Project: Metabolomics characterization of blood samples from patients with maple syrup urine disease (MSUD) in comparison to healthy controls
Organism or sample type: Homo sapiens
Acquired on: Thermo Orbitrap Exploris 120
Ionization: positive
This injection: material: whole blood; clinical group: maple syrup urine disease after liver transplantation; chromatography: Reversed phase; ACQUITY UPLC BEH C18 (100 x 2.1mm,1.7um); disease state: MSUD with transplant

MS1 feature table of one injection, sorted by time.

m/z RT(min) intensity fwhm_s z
449.327 2.12 4.3e5 3 2
493.353 2.12 3.0e5 4 2
482.324 2.12 2.1e5 4 -
437.206 2.12 1.9e5 3 -
396.347 2.12 1.6e5 7 -
457.304 2.12 1.5e5 3 -
300.290 2.12 1.4e5 7 -
546.355 2.12 4.2e5 6 1
427.314 2.12 2.5e5 4 2
294.004 2.12 1.4e5 14 -
383.204 2.12 1.3e5 3 -
515.868 2.12 1.2e5 3 -
421.233 2.13 4.2e5 4 1
406.280 2.13 1.9e5 4 -
836.599 2.13 1.9e5 9 -
468.332 2.13 1.2e5 4 -
451.805 2.13 9.9e4 3 -
748.543 2.13 1.9e5 3 1
792.570 2.13 1.4e5 3 -
345.348 2.13 1.3e5 5 -
361.222 2.13 9.6e4 5 -
282.279 2.14 4.2e5 7 -
188.979 2.14 1.5e5 11 -
149.023 2.14 1.1e5 4 -
532.385 2.14 9.8e4 3 -
704.516 2.15 2.9e5 4 1
279.159 2.15 2.7e5 3 -
444.332 2.15 2.0e5 4 1
488.358 2.15 1.9e5 4 -
660.490 2.15 3.8e5 4 1
400.306 2.15 1.7e5 4 -
572.437 2.16 7.5e5 4 1
616.463 2.16 5.5e5 4 1
321.167 2.16 3.8e5 4 1
353.139 2.16 1.1e5 4 -
83.061 2.16 7.7e5 1 -
99.056 2.16 4.0e5 1 -
128.118 2.16 3.8e5 1 -
111.092 2.16 2.8e5 1 -
101.108 2.16 2.3e5 35 -
484.385 2.17 7.8e5 4 1
528.411 2.17 7.7e5 4 1
440.358 2.17 6.9e5 4 1
394.259 2.17 1.8e5 3 1
396.332 2.18 4.8e5 4 1
313.235 2.18 1.5e5 5 -
335.279 2.18 1.2e5 4 -
357.261 2.18 1.2e5 4 -
610.427 2.18 9.6e4 3 2
336.311 2.19 3.5e5 4 1
352.306 2.19 3.4e5 4 1
308.280 2.19 3.0e5 4 1
566.400 2.19 2.6e5 3 2
291.253 2.19 2.4e5 4 -
588.414 2.19 1.6e5 3 2
730.539 2.19 1.5e5 28 -
401.287 2.19 1.5e5 4 -
530.325 2.19 1.1e5 7 1
448.291 2.19 4.6e5 6 -
425.215 2.19 4.5e5 5 1
544.388 2.19 3.5e5 3 2
757.558 2.19 1.8e5 32 -
800.581 2.19 1.5e5 32 -
796.548 2.19 1.3e5 33 -
384.347 2.19 9.5e4 4 -
500.361 2.20 5.1e5 4 2
88.112 2.20 1.3e6 12 -
522.374 2.20 4.2e5 3 2
478.348 2.20 6.2e5 3 2
775.568 2.20 1.6e5 45 -
858.584 2.20 1.0e5 15 -
756.554 2.21 3.6e5 36 -
191.008 2.21 4.2e5 16 -
480.826 2.21 1.3e5 3 2
449.295 2.21 1.1e5 5 -
850.610 2.21 1.0e5 3 -
456.335 2.22 7.2e5 3 2
434.322 2.22 4.3e5 3 2
458.813 2.22 1.5e5 3 -
436.799 2.22 1.3e5 4 2
161.019 2.22 1.1e5 10 -
530.348 2.23 3.6e5 3 1
466.316 2.23 1.4e5 8 1
762.558 2.23 2.6e5 4 1
590.427 2.23 1.1e5 4 -
718.532 2.24 3.7e5 4 1
502.374 2.25 2.7e5 4 1
546.400 2.25 1.5e5 4 -
486.379 2.25 1.0e5 4 -
630.479 2.25 7.0e5 3 1
637.306 2.25 6.0e5 3 1
659.288 2.25 5.3e5 3 1
674.505 2.25 5.2e5 3 1
695.359 2.25 5.2e5 3 1
458.348 2.25 3.0e5 3 1
710.395 2.25 1.9e5 3 1
370.295 2.25 1.0e5 4 -
700.314 2.25 1.0e5 3 -
378.321 2.25 1.0e6 4 1
586.453 2.25 8.8e5 3 1
519.325 2.25 3.4e5 15 -
75.819 2.25 1.9e5 3 -
414.321 2.25 1.8e5 4 -
675.262 2.25 1.7e5 3 1
398.326 2.25 9.9e4 4 -
703.566 2.25 9.6e4 14 -
542.427 2.26 1.1e6 4 1
406.353 2.26 2.5e5 4 1
463.131 2.26 1.6e5 3 1
480.157 2.26 1.2e5 3 -
550.629 2.26 1.1e5 5 -
72.704 2.26 1.1e5 3 -
547.382 2.26 9.8e4 3 -
639.448 2.26 9.5e4 3 2
498.400 2.26 1.1e6 4 1
454.374 2.27 8.4e5 4 1
548.301 2.27 3.0e5 4 1
531.274 2.27 1.7e5 4 1
459.329 2.27 1.6e5 4 -
617.435 2.27 1.2e5 4 2
351.283 2.27 1.1e5 17 -
442.353 2.27 1.1e5 4 -
589.328 2.27 9.9e4 3 -
411.351 2.27 9.8e4 4 -
518.322 2.27 1.2e6 16 -
576.332 2.27 8.8e5 4 1
366.321 2.27 2.9e5 4 -
595.421 2.27 1.6e5 4 2
176.037 2.27 1.3e5 9 -
327.079 2.27 1.2e5 8 -
371.277 2.27 1.1e5 5 -
408.230 2.27 9.5e4 4 -
88.112 2.28 1.4e6 4 -
322.295 2.28 2.2e5 4 -
349.295 2.28 1.0e5 5 -
410.348 2.28 3.7e5 5 -
573.408 2.28 2.6e5 4 2
305.269 2.28 2.0e5 4 -
327.251 2.28 1.6e5 4 -
452.337 2.29 2.5e5 6 -
551.395 2.29 2.5e5 4 2
336.326 2.29 1.9e5 4 1
407.279 2.29 1.3e5 4 -
415.303 2.29 9.9e4 5 -
422.290 2.29 2.3e5 6 1
342.780 2.29 1.1e5 18 -
429.261 2.29 1.0e5 7 -
522.356 2.29 1.1e6 14 -
485.356 2.29 5.5e5 4 2
507.369 2.29 4.5e5 4 2
529.382 2.29 4.0e5 4 2
594.377 2.29 2.3e5 8 -
405.264 2.29 1.4e5 4 -
111.522 2.29 1.0e5 4 -
450.322 2.30 7.9e5 6 1
487.834 2.30 1.3e5 3 2
463.317 2.30 1.1e5 3 -
463.343 2.30 5.8e5 4 2
443.807 2.30 1.6e5 2 -
580.361 2.30 1.2e5 12 -
486.359 2.30 9.9e4 4 -
441.330 2.31 3.9e5 4 2
820.601 2.31 1.9e5 4 1
110.522 2.32 4.8e5 5 -
523.359 2.32 3.6e5 13 1
776.575 2.32 2.8e5 5 1
99.512 2.32 2.5e5 5 -
352.321 2.32 2.2e5 4 1
188.979 2.32 1.4e5 5 -
465.820 2.32 1.3e5 4 2
296.146 2.32 1.1e5 5 -
99.014 2.32 1.0e5 2 -
109.023 2.32 3.7e5 5 -
111.522 2.32 1.7e5 2 -
174.128 2.32 1.4e5 99 -
97.515 2.32 1.3e5 5 -
207.018 2.32 1.2e5 6 -
119.014 2.32 1.1e5 4 -
130.522 2.32 1.1e5 4 -
154.990 2.33 1.1e6 5 1
159.969 2.33 3.8e5 5 -
205.017 2.33 2.1e5 5 -
406.748 2.33 2.0e5 6 2
282.910 2.33 1.5e5 5 -
89.507 2.33 1.1e6 5 -
186.981 2.33 9.1e5 6 -
601.472 2.33 5.9e5 5 -
130.533 2.33 2.8e5 6 -
345.257 2.33 1.3e5 4 -
138.995 2.33 1.1e5 5 -
798.531 2.33 1.0e5 8 -
141.959 2.34 1.0e6 5 -
139.988 2.34 4.3e5 5 -
140.996 2.34 2.7e5 5 -
226.012 2.34 2.1e5 5 -
180.990 2.34 2.1e5 5 -
109.522 2.34 9.8e4 5 -
113.964 2.34 3.5e5 5 -
132.531 2.34 1.6e5 6 -
195.993 2.34 1.6e5 4 -
418.748 2.34 1.5e5 5 -
644.495 2.34 1.1e6 5 1
688.521 2.34 6.2e5 5 1
517.371 2.34 4.3e5 4 -
561.397 2.34 2.6e5 5 1
533.345 2.34 2.2e5 4 1
489.319 2.34 2.1e5 4 1
802.596 2.34 1.5e5 31 -
577.371 2.34 1.4e5 5 -
621.398 2.34 1.4e5 4 -
602.475 2.34 1.3e5 5 -
185.989 2.34 1.2e5 5 -
624.442 2.34 1.1e5 4 2
452.395 2.35 6.2e5 5 -
363.310 2.35 5.7e5 5 1
496.421 2.35 5.7e5 5 1
385.292 2.35 4.9e5 5 1
131.534 2.35 3.6e5 6 -
820.526 2.35 3.3e5 8 -
540.447 2.35 2.7e5 5 1
443.220 2.35 2.4e5 5 1
141.983 2.35 2.0e5 5 -
111.522 2.35 1.7e5 3 -
113.017 2.35 1.6e5 5 -
584.474 2.35 1.5e5 5 -
445.293 2.35 1.3e5 4 -
822.541 2.35 1.3e5 9 1
357.240 2.35 1.2e5 5 -
401.266 2.35 1.0e5 5 -
429.319 2.36 8.9e5 5 1
247.167 2.36 6.0e5 37 1
473.345 2.36 5.4e5 5 1
816.575 2.36 3.0e5 26 -
534.296 2.36 2.7e5 11 1
342.278 2.36 2.7e5 41 -
605.424 2.36 1.2e5 6 -
209.946 2.36 1.1e5 5 -
408.368 2.36 1.0e6 5 1
364.342 2.36 9.3e5 5 1
796.526 2.36 5.5e5 29 1
772.549 2.36 4.5e5 29 -
427.246 2.36 2.9e5 7 -
580.416 2.36 2.0e5 3 2
453.398 2.36 1.9e5 5 -
602.430 2.36 1.6e5 3 2
337.314 2.36 1.4e5 6 -
103.956 2.36 1.2e5 7 -
518.375 2.36 9.9e4 5 -
745.558 2.36 9.7e4 24 -
558.403 2.37 2.4e5 4 -
536.390 2.38 2.6e5 4 2
821.530 2.38 1.4e5 7 -
297.240 2.38 1.1e5 5 -
407.337 2.38 1.0e5 5 -
336.311 2.38 7.3e5 6 -
341.266 2.38 3.7e5 6 -
319.284 2.38 3.2e5 5 1
744.555 2.38 1.9e5 28 -
840.574 2.38 1.1e5 18 -
384.347 2.38 1.0e5 5 -
638.216 2.38 9.5e4 14 -
818.590 2.38 1.7e5 22 -
558.905 2.38 1.3e5 4 -
492.364 2.39 4.1e5 4 2
514.377 2.39 3.0e5 5 2
86.953 2.39 2.4e5 34 -
773.553 2.39 2.2e5 25 -
794.532 2.39 1.4e5 25 -
420.332 2.39 1.3e5 4 -
817.579 2.39 1.3e5 27 -
838.558 2.39 1.0e5 24 1
87.064 2.39 1.0e5 30 -
804.552 2.39 9.3e5 27 1
610.184 2.39 8.5e5 16 -
470.350 2.39 4.1e5 4 2
774.566 2.39 3.1e5 41 -
612.181 2.39 2.7e5 16 -
772.585 2.39 2.1e5 26 -
329.270 2.39 2.0e5 44 -
840.623 2.39 1.4e5 10 -
448.363 2.39 1.4e5 4 -
454.293 2.39 1.2e5 19 -
690.563 2.39 1.0e5 26 -
677.550 2.39 1.0e5 6 -
448.337 2.40 3.3e5 4 2
398.363 2.40 1.8e5 7 1
817.626 2.40 1.5e5 26 -
450.815 2.40 1.2e5 4 -
742.575 2.40 1.2e5 21 -
834.616 2.40 1.1e5 2 -
554.176 2.42 5.6e5 4 1
450.379 2.42 4.5e5 5 1
636.424 2.42 2.0e5 10 -
790.590 2.42 1.5e5 4 1
478.410 2.42 1.4e5 3 1
747.568 2.42 1.4e5 6 -
613.182 2.42 1.2e5 14 -
559.131 2.42 1.0e5 4 -
611.185 2.43 4.7e5 15 -
409.201 2.43 2.9e5 4 1
582.207 2.43 2.3e5 4 1
703.541 2.43 2.1e5 5 1
371.101 2.43 1.6e5 4 1
282.136 2.43 1.5e5 3 -
431.183 2.43 1.0e5 4 -
614.484 2.44 1.3e6 5 1
658.510 2.44 8.8e5 5 1
702.537 2.44 6.1e5 4 -
746.564 2.44 3.4e5 6 -
399.211 2.44 2.2e5 4 -
806.061 2.44 1.3e5 10 -
575.413 2.44 1.3e5 6 1
872.539 2.44 9.7e4 15 1
83.060 2.45 2.0e5 1 -
158.964 2.45 1.5e5 18 -
503.335 2.45 1.1e5 5 -
761.579 2.45 2.5e5 11 -
830.569 2.45 2.3e5 19 -
616.490 2.45 1.1e5 5 -
723.542 2.46 2.5e5 29 -
531.387 2.46 2.4e5 5 -
554.463 2.46 1.7e5 5 1
792.591 2.46 1.2e5 16 -
619.440 2.46 1.1e5 4 -
510.437 2.46 5.8e5 5 1
400.311 2.47 2.2e5 5 -
792.552 2.47 2.1e5 16 -
421.352 2.47 1.8e5 4 1
767.578 2.47 1.7e5 18 -
102.130 2.47 1.4e5 2 -
239.149 2.47 1.1e5 7 -
466.410 2.47 1.2e6 5 1
761.585 2.47 2.3e5 1 -
768.554 2.47 1.6e5 20 -
459.308 2.47 1.2e5 6 -
543.398 2.47 1.1e5 4 2
377.326 2.47 7.8e5 6 1
487.361 2.47 6.9e5 5 1
151.096 2.47 3.1e5 5 -
484.411 2.47 2.6e5 5 -
82.053 2.47 1.4e5 79 -
399.308 2.48 9.7e5 5 -
355.282 2.48 7.3e5 5 1
333.300 2.48 5.1e5 5 1
741.527 2.48 1.6e5 31 -
521.385 2.48 1.2e5 3 -
195.123 2.48 3.3e5 43 -
145.170 2.48 1.3e5 25 -
379.361 2.49 3.2e5 6 1
226.951 2.49 2.4e5 19 -
297.290 2.49 1.3e5 6 -
371.256 2.49 1.2e5 4 -
499.372 2.50 1.5e5 5 -
650.440 2.50 5.4e5 9 -
766.575 2.50 3.0e5 28 -
689.560 2.50 2.9e5 25 -
766.539 2.50 2.9e5 34 -
697.526 2.50 1.9e5 27 -
798.565 2.50 1.7e5 31 -
706.539 2.50 1.6e5 47 -
477.358 2.50 1.6e5 4 2
831.572 2.50 1.5e5 16 -
729.591 2.50 1.4e5 19 -
329.772 2.50 1.4e5 3 -
282.279 2.50 1.3e5 6 -
724.545 2.50 1.2e5 18 -
807.069 2.50 1.2e5 11 -
773.588 2.50 1.0e5 24 -
521.886 2.50 9.7e4 4 -
455.345 2.51 9.8e4 5 -
480.309 2.52 1.3e5 23 -
701.560 2.52 1.3e6 36 1
675.544 2.52 1.1e6 35 1
84.286 2.52 7.7e5 16 -
732.554 2.52 7.1e5 36 1
84.398 2.52 3.5e5 48 -
740.523 2.52 3.5e5 30 -
115.123 2.52 2.6e5 93 -
793.054 2.52 1.8e5 12 -
744.591 2.52 1.6e5 23 -
804.606 2.52 9.8e4 6 -
767.542 2.53 2.0e5 20 -
651.443 2.53 2.0e5 8 -
672.422 2.53 1.5e5 8 1
716.552 2.55 1.7e5 6 1
750.544 2.55 1.5e5 22 -
89.507 2.55 1.8e5 6 -
110.020 2.56 1.2e6 6 -
816.623 2.56 2.8e5 46 -
673.529 2.56 1.3e5 8 -
182.985 2.56 6.5e5 7 1
98.512 2.56 4.3e5 6 -
154.990 2.56 2.1e5 5 -
584.474 2.57 4.4e5 7 1
141.959 2.57 1.8e5 6 -
672.526 2.58 2.7e5 6 -
125.071 2.58 1.2e5 50 -
414.327 2.58 1.1e5 6 -
458.354 2.59 1.4e5 5 -
540.447 2.59 6.3e5 7 1
